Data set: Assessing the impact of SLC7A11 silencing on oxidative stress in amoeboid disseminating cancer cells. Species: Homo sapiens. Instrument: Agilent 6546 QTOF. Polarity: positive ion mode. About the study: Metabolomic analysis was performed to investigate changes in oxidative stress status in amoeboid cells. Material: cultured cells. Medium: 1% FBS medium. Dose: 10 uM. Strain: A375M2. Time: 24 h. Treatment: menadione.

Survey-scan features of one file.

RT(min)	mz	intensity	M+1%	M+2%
6.82	215.015	1.6e4	-	-
6.82	406.943	1.3e4	-	-
6.82	176.979	5.4e3	-	-
6.84	209.100	2.5e4	-	-
6.84	252.143	1.2e4	-	-
6.86	255.107	2.3e4	17	-
6.86	428.924	7.5e3	-	-
6.87	610.804	7.2e3	-	-
6.89	721.910	9.1e3	24	-
6.89	127.072	7.1e3	-	-
6.92	545.947	1.8e4	21	-
6.92	226.127	8.8e3	-	-
6.92	236.147	5.4e3	-	-
6.94	567.929	1.2e4	18	-
6.94	140.949	1.1e4	-	-
6.94	332.942	8.1e3	-	-
6.94	551.962	6.1e3	-	-
6.96	508.001	1.9e4	21	-
6.96	529.981	1.4e4	21	-
6.96	743.890	6.4e3	-	-
6.96	216.896	6.3e3	-	-
6.97	228.083	5.4e3	-	-
6.99	428.034	2.5e4	-	-
6.99	686.094	2.4e4	23	-
6.99	124.075	2.0e4	-	-
6.99	542.065	2.0e4	-	-
6.99	269.109	1.8e4	-	-
6.99	424.100	1.7e4	-	-
6.99	112.050	1.6e4	-	-
6.99	241.116	1.4e4	-	-
6.99	564.047	1.4e4	-	-
6.99	465.205	1.3e4	-	-
6.99	113.070	1.2e4	-	-
6.99	116.088	1.2e4	-	-
6.99	119.034	1.2e4	-	-
6.99	271.125	1.2e4	-	-
6.99	465.979	1.1e4	-	-
6.99	524.055	1.0e4	-	-
6.99	862.055	9.9e3	-	-
6.99	840.073	9.8e3	-	-
